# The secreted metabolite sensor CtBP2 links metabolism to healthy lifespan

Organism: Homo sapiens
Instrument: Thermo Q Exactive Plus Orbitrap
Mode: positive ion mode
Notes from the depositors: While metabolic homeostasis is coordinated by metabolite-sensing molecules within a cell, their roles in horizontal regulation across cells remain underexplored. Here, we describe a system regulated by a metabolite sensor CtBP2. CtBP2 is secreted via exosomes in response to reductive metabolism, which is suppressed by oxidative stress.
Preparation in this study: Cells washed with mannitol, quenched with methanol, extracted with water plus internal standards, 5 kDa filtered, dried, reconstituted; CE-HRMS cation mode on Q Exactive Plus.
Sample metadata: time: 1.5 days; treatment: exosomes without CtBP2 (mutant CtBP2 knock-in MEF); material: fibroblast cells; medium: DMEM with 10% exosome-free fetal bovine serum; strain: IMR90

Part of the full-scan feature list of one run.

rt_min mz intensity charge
10.12 367.149 4.9e5 1
10.15 266.123 5.8e5 1
10.22 261.144 1.9e5 1
10.30 132.077 7.1e5 -
10.33 132.077 7.0e5 -
10.35 336.139 4.7e5 1
10.37 132.077 7.3e5 1
10.41 132.077 7.4e5 -
10.41 277.102 1.5e5 1
10.46 132.076 8.4e5 -
10.47 309.093 1.7e6 -
10.47 65.060 1.8e5 -
10.49 290.134 2.1e5 1
10.51 308.090 3.0e7 1
10.51 615.174 7.3e5 1
10.51 309.087 2.0e5 -
10.51 309.089 2.0e5 -
10.52 65.060 5.5e5 1
10.53 132.077 8.5e5 -
10.54 276.118 4.4e5 1
10.54 65.060 5.4e5 1
10.58 306.129 5.5e5 -
10.58 308.108 2.5e5 1
10.61 306.129 7.8e5 1
10.61 322.106 3.8e5 1
10.62 132.077 7.3e5 -
10.67 268.102 3.3e5 1
10.72 338.101 4.3e5 1
10.73 389.131 2.6e5 1
10.77 132.077 7.0e5 -
10.80 268.102 1.7e5 1
10.80 132.077 7.3e5 -
10.85 282.118 2.7e5 1
10.85 309.129 1.7e5 1
10.98 132.077 6.3e5 -
11.01 388.109 3.8e5 2
11.08 134.027 1.6e5 -
11.13 134.027 6.1e5 1
11.15 132.077 6.5e5 -
11.17 482.198 1.4e6 1
11.17 132.077 6.3e5 -
11.19 428.176 3.9e5 1
11.24 132.077 5.8e5 -
11.25 132.077 5.5e5 -
11.32 414.160 2.3e5 1
11.37 132.077 5.0e5 -
11.43 132.077 5.5e5 -
11.64 132.077 7.9e5 -
11.68 132.077 8.9e5 -
11.69 150.969 2.9e5 1
11.70 424.102 6.5e5 1
11.81 309.129 2.1e5 1
11.88 132.077 5.6e5 -
11.90 132.077 5.0e5 -
11.94 310.113 2.7e5 1
12.00 150.969 2.7e5 -
12.05 132.077 4.7e5 -
12.07 132.077 4.3e5 -
12.22 150.969 3.5e5 1
12.35 194.048 2.4e5 -
12.38 194.048 1.3e6 -
12.41 132.077 4.7e5 -
12.43 194.048 3.6e6 1
12.44 387.088 2.7e5 1
12.44 195.051 2.4e5 1
12.58 132.077 4.2e5 -
12.62 132.077 4.2e5 -
12.65 150.969 2.0e5 -
12.69 505.195 9.4e5 2
12.78 132.077 4.4e5 -
12.99 150.969 3.6e5 -
13.08 132.077 4.2e5 -
13.13 132.077 4.1e5 -
13.15 132.077 4.1e5 -
13.24 132.077 4.2e5 -
13.53 132.077 3.9e5 -
13.56 150.969 2.5e5 -
13.66 132.077 3.8e5 -
13.76 132.077 3.9e5 -
13.85 132.077 3.8e5 -
13.93 150.969 2.9e5 1
13.97 132.077 3.9e5 -
14.09 132.077 4.0e5 -
14.12 150.969 3.0e5 1
14.20 132.077 3.9e5 -
14.20 110.027 2.6e5 -
14.24 110.027 1.2e6 -
14.24 150.969 2.6e5 -
14.27 132.077 4.3e5 -
14.29 110.027 3.1e6 1
14.30 132.077 4.1e5 -
14.31 110.027 3.4e6 1
14.31 110.027 3.9e6 1
14.31 132.077 4.0e5 -
14.33 110.027 3.8e6 1
14.37 110.027 2.3e6 -
14.38 110.027 2.6e6 -
14.43 132.077 3.9e5 -
14.44 132.077 3.8e5 -
14.48 132.077 3.7e5 -
14.54 132.077 3.7e5 -
14.65 132.077 3.7e5 -
14.66 150.969 3.0e5 1
14.78 132.077 3.7e5 -
14.84 622.029 1.0e6 1
14.91 132.077 3.6e5 -
15.01 132.077 3.6e5 -
15.02 132.077 3.6e5 -
15.19 132.077 3.6e5 -
15.26 132.077 3.5e5 -
15.32 132.077 3.5e5 -
15.40 132.077 3.6e5 -
15.58 132.077 3.4e5 -
15.60 132.077 3.5e5 -
15.70 150.969 2.9e5 -
15.76 132.077 3.4e5 -
15.83 150.969 1.8e5 -
15.86 132.077 3.4e5 -
15.98 132.077 3.2e5 -
16.12 142.026 4.8e5 -
16.19 132.077 3.6e5 -
16.21 142.026 1.4e6 1
16.22 348.070 2.4e5 1
16.25 142.026 1.2e6 -
16.25 132.077 3.8e5 -
16.30 132.077 3.4e5 -
16.34 184.073 8.1e5 -
16.42 156.042 1.9e5 1
16.44 184.073 1.1e7 -
16.49 184.073 1.4e7 1
16.50 367.139 2.5e6 1
16.50 550.205 5.0e5 1
16.52 65.060 2.4e5 1
16.54 132.077 2.2e5 -
16.60 132.077 2.4e5 -
16.64 132.077 3.1e5 -
16.69 132.077 3.3e5 -
16.72 132.077 3.1e5 -
16.73 324.059 3.3e5 -
16.73 132.077 3.2e5 -
16.91 622.029 1.0e6 -
16.91 132.077 3.2e5 -
16.93 132.077 3.0e5 -
17.04 132.077 3.0e5 -
17.05 132.077 3.0e5 -
17.09 132.077 3.1e5 -
17.12 150.969 3.0e5 1
17.26 132.077 3.1e5 -
17.28 332.561 4.9e5 -
17.37 132.077 3.2e5 -
17.42 258.110 4.8e5 -
17.46 216.063 7.9e5 -
17.50 258.110 3.8e6 1
17.50 216.063 1.8e6 -
17.54 258.110 5.6e6 -
17.56 216.063 2.4e6 1
17.56 132.077 2.1e5 -
17.56 473.165 1.8e5 1
17.58 515.212 6.5e5 1
17.61 258.110 6.8e6 1
17.61 332.561 1.8e6 -
17.63 664.116 3.3e5 1
17.66 332.561 2.0e6 2
17.69 132.077 2.3e5 -
17.69 150.969 2.1e5 1
17.73 183.086 2.7e5 -
17.76 165.075 4.1e5 -
17.76 132.077 3.8e5 -
17.77 129.054 2.5e5 -
17.79 165.076 1.7e6 1
17.80 65.060 2.3e5 -
17.80 210.046 1.8e5 -
17.82 183.086 2.8e7 -
17.82 132.076 3.9e5 -
17.82 200.112 8.5e5 -
17.82 205.068 1.6e5 1
17.83 165.076 4.6e6 -
17.83 129.054 1.2e6 -
17.84 69.033 3.2e5 -
17.84 85.028 2.2e5 -
17.85 111.044 5.5e5 -
17.85 452.321 2.6e5 1
17.85 423.601 2.5e5 -
17.85 183.115 1.7e5 1
17.86 392.124 5.4e5 2
17.86 301.085 3.9e5 2
17.87 147.065 2.3e6 -
17.87 175.060 2.3e5 -
17.87 87.044 2.1e5 -
17.88 83.049 5.3e5 -
17.88 192.138 1.1e6 1
17.89 129.054 2.2e6 -
17.89 69.033 5.5e5 -
17.89 365.155 3.8e5 -
17.90 147.065 2.8e6 1
17.90 183.082 6.2e5 -
17.90 166.079 5.3e5 -
17.90 183.080 2.6e5 -
17.91 61.028 1.8e5 -
17.92 126.022 2.3e5 -
